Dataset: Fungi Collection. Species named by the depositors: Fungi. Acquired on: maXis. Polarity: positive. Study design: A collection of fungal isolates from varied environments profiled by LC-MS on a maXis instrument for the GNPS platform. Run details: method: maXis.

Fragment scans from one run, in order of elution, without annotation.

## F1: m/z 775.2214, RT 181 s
{"masses": [469.104, 470.113, 301.091, 471.114, 471.075, 425.096, 302.097], "heights": [100, 34, 14, 9, 8, 6, 4]}

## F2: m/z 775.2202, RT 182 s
{"masses": [469.110, 471.126, 470.102, 301.101, 425.122, 467.091], "heights": [100, 14, 11, 10, 9, 5]}

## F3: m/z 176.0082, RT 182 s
{"masses": [116.005, 97.994, 107.000, 146.004, 136.998, 116.996, 125.006, 108.001, 147.006, 137.987, 126.012, 138.994, 118.007, 147.993, 134.055, 99.984], "heights": [100, 43, 43, 43, 28, 13, 12, 12, 12, 11, 7, 7, 6, 5, 5, 5]}

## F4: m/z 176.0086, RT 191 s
{"masses": [137.000, 116.006, 107.001, 146.007, 97.995, 117.004, 147.008, 98.990, 138.001, 108.001, 125.011, 148.003, 90.981, 138.998, 108.997, 117.997, 155.014, 101.008, 130.057], "heights": [100, 92, 79, 60, 50, 26, 17, 14, 13, 10, 8, 6, 6, 5, 5, 5, 5, 4, 4]}

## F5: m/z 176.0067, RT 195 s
{"masses": [107.000, 116.005, 146.007, 97.996, 125.012, 136.998, 147.000, 126.012, 138.002, 108.988, 98.988, 138.997, 117.003, 107.996], "heights": [100, 92, 71, 35, 23, 20, 17, 11, 10, 9, 9, 7, 5, 5]}

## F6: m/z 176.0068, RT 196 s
{"masses": [116.006, 146.006, 107.000, 137.001, 97.994, 147.005, 117.004, 137.999, 125.012, 107.998, 148.006, 117.999, 99.990, 109.009, 140.011, 126.011, 98.982], "heights": [100, 76, 59, 40, 30, 20, 15, 12, 12, 10, 8, 6, 6, 3, 3, 3, 3]}

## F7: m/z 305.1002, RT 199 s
{"masses": [245.079, 217.085, 246.083, 218.087, 174.069, 175.079, 287.088, 225.015, 234.055, 159.080, 187.071, 247.084, 175.037, 219.094, 189.090, 287.169, 229.048, 115.044, 303.080, 189.065, 230.056, 161.088, 289.113, 129.069, 165.060, 157.064, 263.059, 216.832, 226.082, 202.063], "heights": [100, 60, 17, 11, 9, 7, 6, 6, 6, 6, 6, 6, 4, 4, 4, 4, 4, 4, 4, 4, 3, 3, 3, 3, 3, 3, 3, 3, 3, 3]}

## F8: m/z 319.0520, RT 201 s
{"masses": [162.972, 240.986, 180.985, 242.986, 181.979, 156.956, 164.968, 233.036, 199.001, 101.945, 181.088, 241.117, 182.973, 199.066, 116.962, 134.984, 241.973, 250.096, 301.047, 234.979, 245.087, 105.072, 259.050, 260.000, 122.971], "heights": [100, 35, 35, 14, 9, 9, 8, 7, 7, 7, 6, 6, 5, 5, 5, 5, 5, 5, 5, 5, 4, 4, 4, 4, 4]}

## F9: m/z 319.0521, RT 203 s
{"masses": [162.975, 180.982, 240.988, 241.989, 122.979, 140.993, 166.092, 259.049, 163.970, 249.051, 220.047, 179.073, 233.033, 163.102, 233.110, 258.994, 181.989, 182.976, 242.084, 243.010, 245.066, 198.984], "heights": [100, 42, 40, 14, 10, 9, 8, 8, 7, 6, 6, 6, 6, 5, 5, 5, 5, 5, 4, 4, 4, 4]}

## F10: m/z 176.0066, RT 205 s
{"masses": [116.006, 146.004, 137.001, 106.999, 97.995, 125.012, 117.004, 137.997, 100.981, 147.001, 118.002, 107.993, 89.979, 152.987, 108.988], "heights": [100, 52, 48, 46, 41, 19, 14, 11, 8, 7, 7, 5, 4, 4, 3]}

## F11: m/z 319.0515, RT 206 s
{"masses": [162.972, 240.990, 180.984, 317.154, 149.970, 151.079, 147.948, 242.001, 240.100, 199.082, 198.999, 289.054, 230.063, 240.171, 241.088, 241.110, 134.985, 182.976, 199.996, 260.003, 183.980, 258.981, 242.965, 243.096, 163.975, 243.040, 237.042, 251.113], "heights": [100, 42, 30, 11, 9, 9, 8, 8, 8, 8, 8, 7, 6, 6, 6, 6, 6, 6, 6, 6, 5, 5, 5, 5, 5, 5, 5, 5]}

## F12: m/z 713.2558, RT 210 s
{"masses": [413.208, 414.210, 323.030, 323.045, 324.050, 324.099, 381.153, 277.062, 493.181, 488.286, 713.259, 391.181, 503.234, 475.152, 638.220], "heights": [100, 19, 13, 12, 9, 7, 7, 5, 5, 5, 4, 4, 4, 4, 4]}
